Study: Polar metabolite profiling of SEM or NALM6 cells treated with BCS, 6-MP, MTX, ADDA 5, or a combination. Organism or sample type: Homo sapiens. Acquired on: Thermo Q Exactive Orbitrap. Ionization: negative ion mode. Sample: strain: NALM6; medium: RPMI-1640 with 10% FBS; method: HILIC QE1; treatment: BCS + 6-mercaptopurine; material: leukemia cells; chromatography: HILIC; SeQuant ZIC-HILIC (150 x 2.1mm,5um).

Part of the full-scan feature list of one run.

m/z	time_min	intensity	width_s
270.043	5.19	1.1e6	5
167.994	5.19	1.1e6	5
261.967	5.19	8.9e5	4
319.004	5.19	7.1e5	5
108.046	5.19	6.8e5	18
163.077	5.19	5.4e5	19
727.998	5.19	4.8e5	5
246.024	5.21	5.4e5	6
229.987	5.27	2.2e6	5
99.009	5.29	1.1e6	6
349.014	5.29	6.2e5	3
276.988	5.37	4.9e6	3
155.993	5.37	3.8e6	6
245.972	5.37	3.7e6	3
106.996	5.37	3.3e6	6
260.993	5.37	3.1e6	5
316.040	5.37	1.9e6	3
246.024	5.37	1.8e6	3
289.038	5.37	1.7e6	4
379.979	5.37	1.5e6	3
245.016	5.37	1.4e6	5
394.987	5.37	1.4e6	4
261.010	5.37	1.3e6	3
306.020	5.37	1.3e6	5
167.994	5.37	1.2e6	6
410.961	5.37	1.1e6	3
261.967	5.37	8.3e5	3
157.014	5.37	7.8e5	8
277.944	5.37	7.0e5	3
217.977	5.37	6.9e5	6
378.971	5.37	6.6e5	4
474.959	5.37	6.5e5	9
377.054	5.37	6.1e5	3
284.846	5.37	6.1e5	3
271.035	5.37	6.0e5	3
98.743	5.37	6.0e5	6
106.041	5.37	5.2e5	6
153.990	5.37	5.2e5	5
182.995	5.37	5.1e5	11
294.994	5.37	5.0e5	4
288.041	5.37	4.5e5	4
99.009	5.40	2.8e6	6
85.030	5.43	2.0e6	8
349.014	5.43	7.1e5	4
272.003	5.48	2.9e6	24
134.047	5.54	4.8e5	48
245.972	5.59	1.7e6	9
760.965	5.59	1.5e6	21
302.986	5.59	1.2e6	9
348.030	5.59	1.1e6	9
229.016	5.59	1.0e6	24
384.976	5.59	9.4e5	13
277.944	5.59	8.2e5	5
112.012	5.59	7.5e5	21
410.961	5.59	7.1e5	5
728.995	5.59	6.3e5	21
254.016	5.59	5.8e5	4
73.030	5.59	5.2e5	16
384.051	5.59	5.0e5	4
112.954	5.62	2.4e6	23
124.988	5.62	2.0e6	21
144.997	5.62	1.9e6	24
115.004	5.64	1.5e6	26
208.986	5.64	1.0e6	21
146.018	5.64	5.8e5	11
321.047	5.64	5.0e5	10
190.036	5.67	7.0e6	16
85.030	5.67	5.9e6	19
89.025	5.67	4.7e6	10
154.999	5.67	4.4e6	21
87.009	5.67	3.7e6	18
135.030	5.67	3.5e6	67
101.025	5.67	3.3e6	31
102.020	5.67	2.9e6	16
172.025	5.67	2.6e6	24
83.014	5.67	2.3e6	19
127.004	5.67	2.2e6	24
71.014	5.67	1.5e6	21
216.015	5.67	1.2e6	18
98.025	5.67	6.6e5	51
100.012	5.67	5.7e5	16
112.004	5.67	4.9e5	24
347.026	5.69	6.3e6	12
537.010	5.69	5.5e6	10
383.048	5.69	3.1e6	6
409.044	5.69	2.2e6	13
364.053	5.69	1.6e6	9
350.994	5.69	8.7e5	6
408.048	5.69	6.0e5	9
599.020	5.69	4.9e5	8
226.997	5.70	3.1e6	8
228.994	5.70	8.6e5	10
347.026	5.75	7.1e6	5
383.048	5.75	4.7e6	4
426.938	5.75	4.1e6	6
276.988	5.75	3.8e6	6
226.997	5.75	3.5e6	5
390.038	5.75	3.5e6	6
316.040	5.75	3.4e6	5
350.010	5.75	2.7e6	5
272.003	5.75	2.7e6	4
246.024	5.75	2.5e6	5
260.993	5.75	2.5e6	6
373.023	5.75	2.2e6	7
350.994	5.75	2.1e6	6
364.053	5.75	2.1e6	5
261.010	5.75	1.7e6	6
365.036	5.75	1.5e6	5
276.073	5.75	1.5e6	5
416.948	5.75	1.2e6	6
306.020	5.75	1.2e6	6
384.976	5.75	1.1e6	5
229.987	5.75	1.1e6	5
553.005	5.75	1.0e6	5
229.977	5.75	9.6e5	5
401.058	5.75	9.4e5	11
319.004	5.75	7.4e5	6
398.958	5.75	6.3e5	6
384.962	5.75	6.0e5	6
428.932	5.75	5.7e5	5
321.047	5.75	5.6e5	5
337.014	5.75	5.5e5	5
543.021	5.75	5.4e5	6
349.014	5.75	5.3e5	6
525.011	5.75	5.3e5	6
372.026	5.75	5.1e5	7
366.986	5.75	5.0e5	6
154.003	5.75	4.8e5	8
103.004	5.75	4.7e5	19
335.017	5.77	4.1e6	6
409.044	5.77	2.8e6	5
390.050	5.77	6.4e5	6
410.960	5.77	6.1e5	6
228.013	5.78	6.5e6	5
726.995	5.78	5.7e6	19
138.020	5.78	4.8e6	18
116.072	5.78	4.7e6	19
217.021	5.78	4.2e6	6
122.086	5.78	3.7e6	18
155.993	5.78	3.0e6	6
165.041	5.78	2.6e6	26
187.022	5.78	2.5e6	6
106.996	5.78	2.2e6	6
245.972	5.78	1.8e6	5
126.986	5.78	1.7e6	10
245.016	5.78	1.7e6	6
209.031	5.78	1.6e6	18
350.976	5.78	1.3e6	5
167.994	5.78	8.6e5	8
217.035	5.78	7.9e5	6
395.000	5.78	6.6e5	7
320.063	5.78	4.8e5	4
158.046	5.78	4.5e5	8
99.009	5.86	6.1e6	5
120.070	5.86	2.2e6	18
75.009	5.86	1.9e6	51
274.057	5.88	3.3e6	6
272.003	5.88	1.7e6	6
330.047	5.88	9.1e5	6
283.265	5.88	6.2e5	10
332.063	5.88	5.2e5	6
382.966	5.94	7.1e6	8
269.040	5.94	5.9e6	3
537.010	5.94	2.9e6	3
245.031	5.94	2.6e6	4
347.026	5.94	1.9e6	3
291.036	5.94	1.9e6	13
305.052	5.94	1.6e6	4
228.994	5.94	1.3e6	4
335.044	5.94	9.1e5	4
319.031	5.94	9.1e5	4
362.043	5.94	8.1e5	4
350.010	5.94	7.5e5	3
254.016	5.94	6.0e5	4
465.070	5.98	8.5e5	5
689.027	5.98	5.5e5	11
657.054	5.98	5.1e5	6
89.025	5.99	6.5e6	18
174.013	5.99	3.6e6	16
207.051	5.99	2.7e6	16
117.019	5.99	2.7e6	18
365.036	5.99	2.3e6	5
142.015	5.99	1.7e6	18
247.028	5.99	5.9e5	4
249.026	5.99	4.6e5	8
587.112	6.01	1.9e6	6
311.053	6.01	7.8e5	10
333.047	6.01	6.9e5	6
439.046	6.01	5.5e5	13
594.101	6.01	5.3e5	5
377.034	6.02	7.3e6	5
274.001	6.02	6.6e6	4
255.063	6.02	6.5e6	4
335.063	6.02	5.1e6	10
228.013	6.02	5.0e6	7
200.020	6.02	5.0e6	16
172.025	6.02	4.7e6	16
298.003	6.02	4.6e6	3
304.068	6.02	4.2e6	4
274.058	6.02	4.0e6	8
452.042	6.02	3.6e6	10
321.002	6.02	2.8e6	5
135.057	6.02	2.8e6	16
595.098	6.02	2.6e6	6
275.041	6.02	2.5e6	13
247.047	6.02	2.4e6	4
277.057	6.02	2.0e6	5
291.009	6.02	2.0e6	10
164.059	6.02	1.8e6	13
377.053	6.02	1.7e6	5
342.095	6.02	1.7e6	4
505.003	6.02	1.6e6	10
431.095	6.02	1.5e6	4
378.989	6.02	1.4e6	5
287.042	6.02	1.4e6	10
271.058	6.02	1.1e6	12
254.016	6.02	1.1e6	5
229.083	6.02	1.0e6	12
241.021	6.02	1.0e6	14
244.047	6.02	8.5e5	5
303.084	6.02	8.3e5	12
353.009	6.02	8.2e5	10
169.008	6.02	8.1e5	19
227.068	6.02	7.6e5	4
332.063	6.02	7.3e5	5
457.057	6.02	7.0e5	10
300.073	6.02	6.9e5	10
380.057	6.02	6.8e5	8
284.042	6.02	6.0e5	10
363.029	6.02	5.8e5	4
329.100	6.02	5.8e5	5
401.067	6.02	5.8e5	10
269.078	6.02	5.6e5	10
300.037	6.02	4.7e5	6
428.078	6.07	2.0e6	8
300.019	6.07	1.8e6	7
436.047	6.07	1.5e6	8
419.084	6.07	1.4e6	7
307.068	6.07	1.0e6	11
360.073	6.07	1.0e6	5
385.090	6.07	9.5e5	12
258.062	6.07	9.1e5	11
389.074	6.07	9.1e5	10
322.981	6.07	6.8e5	5
244.008	6.07	6.2e5	11
272.042	6.07	5.0e5	8
289.057	6.07	4.7e5	8
279.036	6.07	4.7e5	8
319.068	6.07	4.6e5	5
443.095	6.07	4.5e5	8
101.025	6.10	7.4e6	18
377.034	6.10	7.3e6	5
298.003	6.10	7.1e6	8
177.041	6.10	6.8e6	19
485.080	6.10	6.6e6	5
518.964	6.10	6.5e6	7
153.067	6.10	6.3e6	16
233.031	6.10	6.2e6	8
255.063	6.10	6.0e6	8
228.013	6.10	5.9e6	8
99.009	6.10	5.6e6	13
175.025	6.10	5.2e6	18
106.023	6.10	4.8e6	11
151.051	6.10	4.7e6	16
382.966	6.10	4.6e6	5
123.999	6.10	4.1e6	11
85.030	6.10	3.9e6	13
275.998	6.10	3.9e6	8
201.041	6.10	3.8e6	16
390.037	6.10	3.8e6	4
159.030	6.10	3.3e6	18
333.019	6.10	3.3e6	6
321.002	6.10	3.1e6	8
125.025	6.10	3.0e6	21
304.068	6.10	2.9e6	8
492.069	6.10	2.9e6	4
137.036	6.10	2.6e6	16
275.022	6.10	2.5e6	6
289.029	6.10	2.5e6	5
586.994	6.10	2.4e6	4
123.057	6.10	2.4e6	21
413.067	6.10	2.4e6	13
161.009	6.10	2.3e6	10
273.073	6.10	2.3e6	12
113.025	6.10	2.2e6	13
213.041	6.10	2.1e6	21
188.025	6.10	2.0e6	6
119.035	6.10	2.0e6	16
319.988	6.10	1.9e6	4
272.003	6.10	1.9e6	6
431.095	6.10	1.8e6	5
306.036	6.10	1.8e6	4
146.046	6.10	1.8e6	14
350.994	6.10	1.8e6	12
155.993	6.10	1.7e6	14
248.078	6.10	1.7e6	8
120.999	6.10	1.7e6	14
265.057	6.10	1.7e6	8
110.991	6.10	1.6e6	19
139.999	6.10	1.6e6	16
121.041	6.10	1.6e6	21
432.062	6.10	1.5e6	10
157.026	6.10	1.5e6	14
107.024	6.10	1.5e6	8
123.009	6.10	1.4e6	19
181.062	6.10	1.4e6	16
350.976	6.10	1.4e6	5
378.989	6.10	1.4e6	5
342.095	6.10	1.4e6	8
303.037	6.10	1.3e6	11
276.988	6.10	1.3e6	4
297.047	6.10	1.3e6	5
229.987	6.10	1.2e6	4
351.012	6.10	1.1e6	10
260.993	6.10	1.1e6	4
593.960	6.10	1.1e6	5
169.062	6.10	1.1e6	10
263.041	6.10	9.8e5	4
256.047	6.10	9.6e5	13
105.016	6.10	9.5e5	10
166.070	6.10	9.2e5	14
245.039	6.10	8.6e5	4
182.046	6.10	8.6e5	35
76.012	6.10	8.4e5	14
273.062	6.10	8.0e5	11
277.038	6.10	7.9e5	5
170.046	6.10	7.8e5	16
413.085	6.10	7.8e5	12
154.051	6.10	7.8e5	16
72.993	6.10	7.7e5	11
127.040	6.10	7.7e5	14
317.052	6.10	7.5e5	12
441.090	6.10	7.4e5	5
193.036	6.10	7.4e5	16
245.078	6.10	7.3e5	8
116.035	6.10	6.9e5	19
203.020	6.10	6.8e5	8
314.053	6.10	6.5e5	11
274.026	6.10	6.5e5	8
381.971	6.10	6.4e5	8
229.959	6.10	6.4e5	12
373.023	6.10	6.3e5	5
184.025	6.10	6.1e5	10
235.046	6.10	5.9e5	4
215.068	6.10	5.8e5	10
124.040	6.10	5.8e5	10
313.105	6.10	5.7e5	10
398.058	6.10	5.3e5	5
447.091	6.10	5.2e5	12
412.083	6.10	5.1e5	11
144.002	6.10	5.1e5	6
249.051	6.10	5.1e5	14
184.062	6.10	5.0e5	6
197.057	6.10	5.0e5	10
347.026	6.10	4.9e5	5
193.062	6.10	4.8e5	21
190.094	6.12	4.4e6	14
180.067	6.12	4.4e6	13
179.046	6.12	7.2e5	21
274.001	6.15	7.2e6	10
230.011	6.15	2.1e6	14
150.002	6.15	7.8e5	8
126.905	6.15	5.8e5	11
135.030	6.18	3.2e6	19
161.046	6.18	1.8e6	11
118.015	6.18	1.2e6	13
209.057	6.18	7.8e5	14
201.982	6.18	7.8e5	14
131.035	6.18	6.8e5	14
139.004	6.18	5.5e5	13
407.065	6.20	6.2e6	3
485.080	6.20	5.0e6	3
335.017	6.20	4.9e6	3
304.037	6.20	4.3e6	3
206.031	6.20	3.9e6	13
390.038	6.20	3.7e6	3
247.047	6.20	3.5e6	3
278.013	6.20	3.5e6	3
322.004	6.20	3.3e6	3
323.063	6.20	3.3e6	3
272.090	6.20	3.2e6	3
259.985	6.20	3.2e6	3
228.997	6.20	3.1e6	3
230.067	6.20	2.8e6	3
292.068	6.20	2.3e6	3
382.064	6.20	2.1e6	4
259.046	6.20	2.0e6	3
302.053	6.20	1.9e6	3
131.018	6.20	1.9e6	6
245.972	6.20	1.7e6	3
436.047	6.20	1.7e6	4
242.029	6.20	1.6e6	3
364.053	6.20	1.6e6	3
406.069	6.20	1.5e6	3
243.052	6.20	1.5e6	3
461.076	6.20	1.4e6	3
246.063	6.20	1.4e6	3
262.057	6.20	1.3e6	3
319.988	6.20	1.3e6	3
215.020	6.20	1.3e6	13
